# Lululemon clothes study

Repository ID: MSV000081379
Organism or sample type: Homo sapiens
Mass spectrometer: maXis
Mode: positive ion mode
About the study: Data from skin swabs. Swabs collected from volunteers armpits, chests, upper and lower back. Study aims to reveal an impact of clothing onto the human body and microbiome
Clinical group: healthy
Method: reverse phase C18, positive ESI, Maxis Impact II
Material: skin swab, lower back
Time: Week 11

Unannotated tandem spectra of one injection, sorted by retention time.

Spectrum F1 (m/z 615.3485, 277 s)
{"mass_to_charge": [615.3478, 572.3436, 189.1108, 597.3459, 613.3223, 612.3583, 140.1085, 245.1424, 271.2791, 423.2883, 399.2488, 275.1997, 366.2258, 573.3495, 593.6936, 243.0333, 456.1265, 213.1532], "rel_int": [100, 80, 63, 61, 49, 46, 44, 40, 40, 39, 36, 34, 34, 34, 34, 32, 31, 30]}

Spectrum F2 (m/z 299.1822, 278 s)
{"mass_to_charge": [299.1838, 254.2497, 133.0973, 165.1264, 156.0845, 141.0589, 283.1851, 235.1715, 263.2374, 125.0972, 234.1556, 159.1171, 253.1811, 93.0449, 167.1079, 211.0906, 240.2482, 261.1961], "rel_int": [100, 38, 30, 19, 18, 16, 16, 16, 15, 14, 14, 14, 14, 13, 13, 13, 13, 13]}

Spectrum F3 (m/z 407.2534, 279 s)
{"mass_to_charge": [407.2532, 139.0523, 389.2372, 405.2502, 373.2803, 233.1887, 387.2253, 109.0627, 115.0782, 173.1208, 115.0383, 254.1368, 189.1157, 229.1214, 93.0431, 245.0801, 273.1746, 290.2019], "rel_int": [100, 12, 11, 11, 9, 7, 6, 6, 6, 6, 6, 6, 5, 5, 5, 5, 5, 5]}

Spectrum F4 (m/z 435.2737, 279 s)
{"mass_to_charge": [435.2747, 433.2556, 227.1293, 399.2361, 113.0606, 245.1383, 97.1012, 191.1052, 380.1087, 398.2979, 400.2390, 99.0437, 125.0945, 189.0652, 291.1902, 417.2344, 142.9337, 215.1200], "rel_int": [100, 17, 15, 13, 9, 8, 7, 6, 6, 5, 5, 5, 5, 5, 5, 5, 5, 5]}

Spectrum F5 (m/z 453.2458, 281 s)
{"mass_to_charge": [453.2447, 451.2670, 125.0996, 209.1193, 213.1201, 227.1254, 432.7311, 253.1535, 435.2760, 174.1364, 121.0413, 153.0951, 227.0103, 400.2515, 419.2437, 139.0393, 161.1355, 183.1160], "rel_int": [100, 76, 46, 33, 31, 28, 27, 26, 25, 22, 21, 21, 21, 21, 21, 20, 20, 20]}

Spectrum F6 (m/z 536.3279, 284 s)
{"mass_to_charge": [518.3251, 184.0751, 536.3317, 393.2247, 125.0975, 519.3350, 155.1061, 239.1311, 517.3043, 534.3019, 343.2267, 273.1881, 97.0267, 259.1215, 118.0886, 461.2420, 389.2528, 275.1402], "rel_int": [100, 80, 68, 52, 44, 39, 39, 36, 36, 36, 33, 30, 30, 30, 29, 29, 27, 27]}

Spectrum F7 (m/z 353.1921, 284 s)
{"mass_to_charge": [353.1910, 351.2152, 147.1284, 189.1166, 334.2374, 107.0860, 165.1123, 229.2182, 225.1479, 337.2050, 137.0972, 113.0599, 169.0989, 212.1165, 215.0560, 304.2057, 149.1328, 171.1040], "rel_int": [100, 69, 56, 49, 39, 37, 34, 32, 32, 32, 30, 29, 29, 29, 29, 29, 28, 28]}

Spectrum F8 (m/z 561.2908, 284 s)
{"mass_to_charge": [415.2330, 227.1293, 373.1867, 189.1118, 545.2947, 559.3357, 321.1672, 508.3053, 559.2925, 125.0975, 209.1587, 217.1416, 558.3338, 245.1428, 416.2396, 543.2869, 527.2803, 102.0572], "rel_int": [100, 68, 49, 36, 35, 35, 33, 33, 33, 32, 32, 32, 31, 31, 28, 26, 25, 24]}

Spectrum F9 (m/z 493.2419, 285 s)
{"mass_to_charge": [493.2397, 491.2968, 491.2666, 125.0996, 288.1433, 234.1010, 459.2533, 211.1053, 175.1127, 268.1718, 293.1659, 387.2003, 229.1534, 107.0848, 123.1206, 230.1596, 296.0908, 141.0969], "rel_int": [100, 16, 10, 10, 9, 8, 8, 7, 7, 7, 7, 7, 7, 7, 7, 7, 7, 7]}

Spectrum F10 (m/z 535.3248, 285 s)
{"mass_to_charge": [535.3251, 533.3101, 419.2462, 184.0731, 518.3207, 519.3206, 377.2071, 269.1393, 475.2709, 209.1517, 104.1052, 284.1010, 393.2178, 95.0885, 287.1672, 354.6715, 357.1603, 100.0472], "rel_int": [100, 51, 29, 25, 21, 20, 17, 12, 12, 11, 11, 11, 11, 11, 10, 10, 10, 9]}

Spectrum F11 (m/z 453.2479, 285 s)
{"mass_to_charge": [453.2470, 451.2770, 434.2227, 451.2319, 140.0556, 99.0795, 221.1170, 275.1268, 259.1309, 137.1041, 176.0997, 280.1906, 111.0025, 169.0988, 332.1589, 307.2418, 391.3022, 408.3364], "rel_int": [100, 55, 31, 31, 23, 23, 22, 22, 21, 20, 19, 19, 18, 18, 18, 18, 18, 18]}

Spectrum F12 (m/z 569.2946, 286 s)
{"mass_to_charge": [569.2924, 567.3254, 251.1360, 566.3624, 227.1302, 497.3021, 383.2001, 490.2880, 149.0987, 183.1026, 245.1386, 409.2089, 553.3245, 177.0524, 189.1146, 169.1227, 289.1144, 406.2747], "rel_int": [100, 25, 22, 20, 18, 17, 16, 16, 16, 15, 14, 14, 14, 14, 14, 13, 13, 13]}

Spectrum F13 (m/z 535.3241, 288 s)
{"mass_to_charge": [535.3211, 184.0730, 533.3132, 335.1890, 518.3328, 532.2841, 199.1349, 336.1885, 139.0063, 111.0842, 251.1687, 421.1841, 114.0975, 150.0630, 193.1256, 479.2686, 164.1221, 402.1901], "rel_int": [100, 58, 39, 33, 25, 24, 22, 20, 17, 16, 15, 15, 15, 15, 15, 15, 14, 14]}

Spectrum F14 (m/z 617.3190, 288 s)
{"mass_to_charge": [581.3010, 411.1964, 601.3531, 617.3252, 245.1370, 347.1764, 412.2042, 564.3578, 250.0967, 387.2233, 599.3177, 599.2751, 601.4084, 615.3596, 256.1036, 333.1465, 99.0476, 185.0747], "rel_int": [100, 94, 93, 92, 89, 77, 62, 62, 61, 61, 61, 59, 59, 59, 56, 55, 54, 54]}

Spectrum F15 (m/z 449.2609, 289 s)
{"mass_to_charge": [447.2734, 331.1905, 125.0929, 431.2528, 264.1754, 144.1051, 99.0448, 213.1152, 341.2688, 193.1175, 163.0780, 175.0706, 191.1796, 375.2479, 126.0145, 145.1014, 121.0383, 152.0555], "rel_int": [100, 67, 52, 52, 49, 48, 46, 46, 46, 44, 43, 43, 43, 43, 42, 42, 41, 41]}

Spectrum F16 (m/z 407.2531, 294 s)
{"mass_to_charge": [407.2534, 389.2417, 147.1185, 174.1232, 115.0397, 405.2369, 109.1013, 105.0706, 121.0385, 130.0501, 283.2422, 99.0259, 235.1777, 355.2317, 345.1869, 94.0678, 172.1239, 198.0749], "rel_int": [100, 48, 20, 20, 19, 19, 19, 18, 18, 18, 18, 17, 16, 16, 16, 15, 15, 15]}

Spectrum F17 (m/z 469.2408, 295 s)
{"mass_to_charge": [469.2388, 467.2720, 435.2753, 201.0909, 434.3160, 239.1493, 277.2182, 253.1073, 449.3061, 457.2068, 311.1461, 95.0477, 266.1437, 327.6590, 149.0962, 445.2144, 181.1212, 223.0667], "rel_int": [100, 36, 17, 16, 16, 15, 14, 14, 14, 14, 13, 13, 13, 13, 12, 12, 12, 12]}

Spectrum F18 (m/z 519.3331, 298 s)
{"mass_to_charge": [519.3278, 517.3203, 213.1181, 377.2311, 451.3199, 517.2788, 461.2827, 483.7132, 279.1581, 500.3103, 125.1040, 235.1026, 145.0630, 209.1276, 267.1552, 123.0830, 293.2158, 301.6924], "rel_int": [100, 62, 39, 33, 30, 30, 28, 28, 28, 28, 27, 27, 26, 26, 26, 25, 25, 25]}

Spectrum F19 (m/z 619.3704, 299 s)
{"mass_to_charge": [431.2588, 227.1252, 109.0656, 377.2350, 157.0914, 369.2190, 172.1057, 601.3471, 387.2357, 617.3649, 402.2344, 582.3395, 299.0772, 397.2323, 319.1846, 349.2010, 479.2953, 226.8932], "rel_int": [100, 92, 89, 84, 79, 79, 77, 77, 74, 72, 69, 69, 67, 67, 66, 64, 64, 62]}

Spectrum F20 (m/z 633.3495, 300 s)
{"mass_to_charge": [227.1284, 189.1110, 427.2310, 125.0951, 407.2461, 445.2410, 171.1022, 631.3595, 569.3306, 615.3335, 633.3576, 369.2240, 595.3467, 577.3500, 398.2307, 387.2310, 415.2268, 578.3372], "rel_int": [100, 88, 86, 74, 64, 64, 59, 58, 56, 53, 53, 47, 43, 36, 36, 31, 31, 31]}

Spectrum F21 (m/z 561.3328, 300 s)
{"mass_to_charge": [385.2175, 559.2916, 227.1259, 527.3036, 559.3231, 559.4055, 321.2039, 267.1570, 509.3529, 167.1081, 377.2297, 325.2018, 529.3380, 333.2066, 387.2373, 545.3455, 419.2825, 129.0845], "rel_int": [100, 87, 81, 77, 71, 71, 70, 69, 69, 67, 66, 64, 63, 60, 57, 57, 54, 53]}

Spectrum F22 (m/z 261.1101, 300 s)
{"mass_to_charge": [261.1071, 87.0441, 150.1072, 209.1395, 217.0758, 259.1567, 214.1632, 225.1299, 131.0035, 133.1044, 168.1446, 227.1364, 225.1539, 120.0880, 121.0939, 227.1964, 234.1864, 235.2085], "rel_int": [100, 18, 18, 16, 16, 16, 15, 15, 14, 14, 13, 13, 12, 11, 11, 11, 10, 10]}

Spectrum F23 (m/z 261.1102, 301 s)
{"mass_to_charge": [261.1081, 227.1671, 245.1711, 137.0691, 243.1013, 151.1091, 102.0309, 119.0882, 216.1347, 218.1978, 229.1907, 184.1333, 165.0906, 219.0459, 244.1146, 225.1447, 179.1439, 245.9008], "rel_int": [100, 25, 25, 23, 23, 21, 20, 20, 20, 20, 20, 19, 18, 18, 16, 15, 14, 8]}

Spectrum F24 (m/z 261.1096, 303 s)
{"mass_to_charge": [261.1098, 245.1757, 190.0823, 240.1140, 209.0613, 162.0925, 227.2050, 245.1984, 81.0690, 127.1166, 216.1404, 245.1454, 175.1098, 137.0573, 151.0967, 181.1216, 197.0223, 179.1304], "rel_int": [100, 47, 29, 27, 25, 24, 23, 22, 21, 20, 20, 20, 20, 18, 18, 18, 17, 16]}

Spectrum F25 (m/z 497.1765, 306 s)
{"mass_to_charge": [497.1795, 381.0975, 275.1896, 234.0870, 495.2834, 233.0540, 495.2495, 163.1111, 235.1595, 325.7119, 330.1730, 281.2083, 479.2783, 323.1759, 345.6942, 383.6972, 477.6575, 211.1371], "rel_int": [100, 41, 22, 20, 20, 19, 19, 19, 19, 19, 18, 17, 17, 17, 17, 17, 16, 16]}

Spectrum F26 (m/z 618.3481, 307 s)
{"mass_to_charge": [227.1320, 583.3113, 381.2668, 470.2519, 597.3444, 167.1182, 253.1402, 393.2621, 443.2456, 311.1619, 615.3770, 584.3116, 101.0575, 92.0678, 307.1542, 371.1810, 548.3640, 149.1301], "rel_int": [100, 100, 91, 89, 75, 73, 73, 73, 73, 71, 71, 70, 68, 64, 62, 62, 61, 59]}

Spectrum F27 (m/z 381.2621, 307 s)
{"mass_to_charge": [381.2612, 363.2444, 364.2309, 127.0762, 119.0838, 365.2730, 195.1095, 362.1625, 181.1029, 193.1588, 75.0474, 91.0712, 207.1366, 211.1311, 320.2607, 343.2838, 152.0063, 203.1747], "rel_int": [100, 48, 38, 34, 29, 27, 26, 26, 25, 25, 24, 24, 24, 24, 23, 23, 22, 22]}

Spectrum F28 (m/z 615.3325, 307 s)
{"mass_to_charge": [583.3054, 613.3000, 613.3160, 373.2238, 597.3221, 455.2372, 227.1285, 613.3065, 263.0775, 355.2227, 332.1368, 436.0594, 227.0532, 283.1549, 289.1411, 425.1498, 119.0838, 311.1845], "rel_int": [100, 70, 68, 63, 61, 56, 51, 46, 45, 39, 36, 36, 34, 34, 34, 34, 33, 33]}

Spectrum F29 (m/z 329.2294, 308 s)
{"mass_to_charge": [329.2298, 307.1490, 317.1498, 193.1201, 277.2125, 297.2326, 83.0860, 169.1219, 190.9977, 125.0950, 268.1193, 227.0700, 294.2873, 309.2098, 229.1062, 235.1989, 311.1831, 189.1143], "rel_int": [100, 32, 17, 16, 16, 16, 14, 14, 14, 14, 14, 13, 13, 13, 13, 13, 13, 12]}

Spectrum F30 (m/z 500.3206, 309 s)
{"mass_to_charge": [295.1909, 497.1822, 483.2748, 498.1793, 101.0646, 183.1032, 297.2042, 167.1113, 363.2054, 498.2679, 270.1448, 277.1700, 325.1546, 101.0475, 137.1319, 481.3169, 181.0788, 195.1006], "rel_int": [100, 40, 38, 34, 33, 33, 31, 30, 29, 29, 27, 27, 27, 27, 27, 27, 26, 26]}

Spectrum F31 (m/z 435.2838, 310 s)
{"mass_to_charge": [435.2823, 109.0991, 417.2777, 189.1125, 229.0970, 433.2587, 231.1785, 171.1136, 119.0837, 318.1541, 419.2914, 95.0903, 181.0867, 194.9953, 90.0496, 161.1355, 172.0871, 337.2371], "rel_int": [100, 24, 22, 19, 19, 18, 13, 13, 13, 12, 12, 12, 12, 12, 11, 11, 11, 11]}

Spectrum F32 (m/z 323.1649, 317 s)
{"mass_to_charge": [323.1643, 176.0832, 177.0872, 133.0637, 107.0496, 147.0764, 151.0771, 220.0962, 107.0887, 143.1145, 321.2004, 205.1465, 225.0548, 259.1696, 280.1068, 227.1149, 178.1003, 181.1644], "rel_int": [100, 30, 25, 24, 23, 17, 17, 15, 14, 13, 13, 13, 13, 13, 13, 12, 12, 12]}

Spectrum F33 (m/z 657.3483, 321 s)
{"mass_to_charge": [469.2418, 227.1263, 415.2313, 228.1307, 397.2160, 189.1173, 639.3343, 639.3868, 184.0653, 109.1011, 281.1374, 283.1679, 313.1615, 621.3278, 470.2467, 398.2200, 474.7272, 655.4005], "rel_int": [100, 96, 94, 78, 57, 47, 46, 45, 42, 42, 40, 39, 39, 38, 37, 35, 35, 35]}

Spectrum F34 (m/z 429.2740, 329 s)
{"mass_to_charge": [429.2769, 361.2102, 427.2880, 139.0388, 139.0700, 133.0654, 285.1866, 211.1373, 93.0706, 249.0811, 95.0855, 107.0849, 109.1036, 209.1512, 99.1133, 289.1553, 218.1658, 245.1367], "rel_int": [100, 26, 25, 20, 17, 15, 15, 15, 13, 13, 13, 13, 12, 12, 11, 11, 11, 11]}

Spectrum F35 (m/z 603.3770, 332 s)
{"mass_to_charge": [565.3502, 227.1313, 171.1012, 415.2251, 189.1117, 601.3690, 195.1124, 585.3573, 567.3665, 399.2357, 591.3129, 443.2627, 601.3337, 235.0892, 159.1222, 213.1210, 415.2751, 147.1137], "rel_int": [100, 95, 94, 94, 86, 86, 75, 70, 69, 67, 66, 62, 62, 59, 58, 56, 56, 55]}

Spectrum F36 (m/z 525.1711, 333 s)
{"mass_to_charge": [525.1741, 361.2810, 507.3376, 277.1372, 490.3600, 489.3628, 507.3632, 393.2224, 147.1184, 279.2343, 225.0966, 505.3492, 433.7417, 265.0789, 505.3080, 133.0990, 150.0619, 189.1362], "rel_int": [100, 5, 4, 4, 4, 4, 3, 3, 3, 3, 3, 3, 3, 2, 2, 2, 2, 2]}

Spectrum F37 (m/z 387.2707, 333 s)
{"mass_to_charge": [387.2704, 371.2421, 159.0795, 369.2708, 141.1298, 93.0699, 176.1180, 171.1375, 97.0304, 105.0337, 97.1011, 205.1978, 227.1449, 211.2062, 221.1107, 371.3535, 112.9220, 201.1444], "rel_int": [100, 24, 21, 17, 15, 14, 14, 13, 13, 13, 12, 12, 12, 11, 11, 11, 11, 11]}

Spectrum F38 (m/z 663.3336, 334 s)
{"mass_to_charge": [663.3351, 227.1310, 660.4061, 249.1103, 125.0949, 455.2733, 661.4167, 181.1243, 212.0957, 476.2214, 437.2074, 269.1497, 273.1645, 450.7483, 162.1128, 424.2385, 439.3214, 519.3229], "rel_int": [100, 13, 10, 10, 9, 9, 9, 8, 8, 7, 7, 6, 6, 6, 6, 6, 6, 6]}

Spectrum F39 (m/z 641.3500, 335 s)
{"mass_to_charge": [227.1267, 397.2234, 623.3386, 453.2464, 189.1153, 624.3434, 171.0998, 639.3810, 167.1095, 209.1215, 639.3659, 123.0805, 354.1194, 415.2198, 143.1072, 215.1516, 125.1044, 136.0726], "rel_int": [100, 52, 50, 43, 32, 29, 26, 25, 24, 24, 22, 21, 21, 21, 20, 20, 19, 19]}

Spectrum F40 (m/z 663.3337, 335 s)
{"mass_to_charge": [663.3326, 661.3431, 337.1014, 656.3186, 399.2235, 219.1013, 351.2112, 227.1261, 313.1649, 359.1816, 195.1012, 419.2811, 544.2854, 625.3270, 250.1215, 453.3432, 643.3531, 248.1004], "rel_int": [100, 23, 21, 21, 19, 19, 19, 17, 17, 17, 17, 15, 15, 15, 15, 15, 15, 15]}

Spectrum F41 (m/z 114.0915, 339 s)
{"mass_to_charge": [114.0922, 103.0573], "rel_int": [100, 18]}

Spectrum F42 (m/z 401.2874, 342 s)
{"mass_to_charge": [401.2867, 147.0749, 145.0628, 97.0632, 385.2858, 245.1172, 345.1347, 243.1725, 239.1500, 246.1316, 291.2409, 149.0595, 355.2112, 325.1652, 368.2209, 139.1189, 141.1274, 292.2579], "rel_int": [100, 9, 7, 7, 7, 7, 7, 6, 6, 6, 6, 6, 6, 6, 6, 6, 6, 6]}

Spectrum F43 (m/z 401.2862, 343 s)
{"mass_to_charge": [401.2861, 135.0782, 99.0834, 179.1492, 282.2763, 99.0477, 173.1287, 305.2308, 183.0459, 191.0282, 387.1296, 395.1168, 305.2795, 151.0773, 343.1842, 355.2792, 111.0780, 163.1161], "rel_int": [100, 11, 10, 10, 10, 9, 9, 9, 9, 9, 9, 9, 8, 8, 8, 8, 7, 7]}

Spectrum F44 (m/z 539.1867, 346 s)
{"mass_to_charge": [539.1865, 537.3394, 353.2133, 115.0758, 399.2556, 507.3883, 189.1142, 401.6986, 349.2199, 151.1088, 229.1391, 536.3239, 187.0930, 207.1192, 245.1390, 357.2031, 487.3421, 101.0694], "rel_int": [100, 9, 8, 8, 7, 5, 5, 5, 5, 4, 4, 4, 4, 4, 4, 4, 4, 4]}

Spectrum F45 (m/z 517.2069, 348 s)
{"mass_to_charge": [149.0599, 193.0840, 227.1268, 515.3033, 113.0629, 481.2932, 125.0962, 122.0906, 193.1586, 515.3572, 229.0637, 282.1201, 371.2305, 500.3878, 157.0786, 187.0876, 515.3437, 123.0806], "rel_int": [100, 59, 29, 26, 23, 21, 19, 19, 19, 19, 18, 18, 18, 17, 17, 17, 17, 15]}

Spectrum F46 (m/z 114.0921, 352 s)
{"mass_to_charge": [114.0938], "rel_int": [100]}

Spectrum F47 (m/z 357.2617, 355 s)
{"mass_to_charge": [163.0748, 357.2602, 105.0325, 340.2477, 226.2121, 296.3008, 339.2650, 305.2516, 197.1203, 119.0904, 141.0495, 291.1952, 139.1143, 219.2138, 265.2607, 231.1424, 269.0691, 339.2390], "rel_int": [100, 75, 16, 13, 11, 10, 9, 9, 9, 9, 9, 9, 8, 8, 8, 8, 8, 8]}

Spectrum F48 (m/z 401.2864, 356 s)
{"mass_to_charge": [401.2870, 297.2986, 399.3546, 163.0700, 109.0702, 229.1607, 255.2282, 127.0763, 293.2363, 241.1615, 271.0034, 327.2267, 105.0350, 225.1896, 383.1857, 109.0993, 293.1681, 399.7102], "rel_int": [100, 20, 15, 14, 11, 10, 10, 9, 9, 9, 9, 9, 9, 8, 8, 8, 8, 8]}

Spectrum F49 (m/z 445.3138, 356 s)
{"mass_to_charge": [445.3125, 426.3295, 443.3131, 427.3186, 443.2849, 253.1391, 225.0939, 127.0696, 161.0953, 351.2145, 211.1457, 267.1780, 273.2603, 112.0498, 159.1172, 212.2004, 257.2110, 272.1586], "rel_int": [100, 18, 16, 14, 13, 10, 9, 9, 9, 9, 9, 9, 9, 8, 8, 8, 8, 8]}

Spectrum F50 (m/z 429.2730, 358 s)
{"mass_to_charge": [429.2757, 411.2644, 412.2647, 250.1755, 157.1037, 203.1519, 181.0520, 427.2012, 121.1091, 255.2279, 325.1367, 95.0476, 99.0793, 169.0856, 189.1253, 193.0619, 195.0121, 135.1128], "rel_int": [100, 89, 35, 26, 24, 24, 23, 23, 21, 20, 20, 20, 20, 20, 20, 20, 20, 19]}

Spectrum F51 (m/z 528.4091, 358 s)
{"mass_to_charge": [528.4141, 249.0868, 526.4088, 235.0920, 91.0559, 321.2201, 511.3350, 147.1131, 321.1665, 482.3778, 117.0562, 337.2007, 359.0954, 359.2023, 438.3537, 109.1013, 473.3100, 508.3691], "rel_int": [100, 98, 90, 81, 79, 79, 79, 76, 76, 76, 74, 74, 74, 74, 74, 71, 71, 71]}

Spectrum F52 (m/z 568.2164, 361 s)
{"mass_to_charge": [149.0609, 193.0863, 227.0918, 341.1024, 241.1435, 229.1401, 171.1173, 190.1406, 291.1978, 321.1498, 289.1285, 513.3967, 99.0440, 251.1234, 193.1202, 282.1882, 359.1154, 550.3775], "rel_int": [100, 56, 35, 33, 31, 28, 27, 27, 26, 26, 25, 25, 24, 24, 23, 23, 23, 23]}

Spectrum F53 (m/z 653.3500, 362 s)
{"mass_to_charge": [653.3556, 365.1438, 151.0777, 177.1164, 437.2134, 170.0509, 463.2619, 639.4022, 296.1737, 635.3750, 217.1524, 636.3822, 111.0783, 189.0821, 245.1899, 270.1425, 271.1745, 399.1857], "rel_int": [100, 66, 41, 39, 36, 35, 34, 34, 33, 33, 32, 31, 30, 30, 30, 30, 30, 30]}

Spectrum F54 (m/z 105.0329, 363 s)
{"mass_to_charge": [105.0332, 95.0516], "rel_int": [100, 11]}

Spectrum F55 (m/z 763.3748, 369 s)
{"mass_to_charge": [421.2319, 341.2681, 422.2371, 365.1336, 321.1411, 342.2647, 419.2777, 252.1955, 305.1541, 709.4696, 418.9801, 423.2328, 462.3222, 420.1846, 285.1591, 316.1151, 203.1292, 256.1483], "rel_int": [100, 29, 25, 17, 13, 10, 9, 9, 9, 9, 8, 8, 8, 8, 8, 8, 8, 8]}

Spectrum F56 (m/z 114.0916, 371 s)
{"mass_to_charge": [114.0923, 102.5868], "rel_int": [100, 12]}

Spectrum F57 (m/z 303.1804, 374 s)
{"mass_to_charge": [303.1806, 301.1453, 171.0137, 151.0992, 203.0963, 105.0379, 272.0960, 290.0800, 237.1001, 151.1506, 285.1713, 260.0612, 287.1906, 172.0089, 257.1214, 286.0577, 245.0832, 263.0371], "rel_int": [100, 52, 42, 31, 30, 27, 26, 24, 23, 22, 21, 20, 19, 18, 18, 17, 16, 16]}

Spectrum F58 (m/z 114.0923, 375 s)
{"mass_to_charge": [114.0908, 111.7148], "rel_int": [100, 4]}

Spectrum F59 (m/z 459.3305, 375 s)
{"mass_to_charge": [459.3303, 441.2564, 188.0369, 220.1140, 165.1597, 454.2732, 125.0995, 173.1338, 83.0843, 134.0916, 275.1563, 397.1301, 123.1139, 277.1286, 411.2144, 363.3125, 386.2014, 189.0432], "rel_int": [100, 20, 19, 19, 18, 18, 17, 17, 16, 16, 16, 16, 15, 15, 15, 15, 15, 14]}

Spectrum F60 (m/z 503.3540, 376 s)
{"mass_to_charge": [503.3531, 177.1102, 424.3684, 485.3579, 188.1079, 148.0378, 95.0515, 501.3105, 407.3332, 111.0822, 407.2726, 134.0916, 227.0821, 85.1025, 160.1160, 232.1274, 122.0753, 278.2104], "rel_int": [100, 25, 25, 19, 16, 15, 15, 14, 14, 13, 12, 12, 12, 11, 11, 11, 11, 11]}
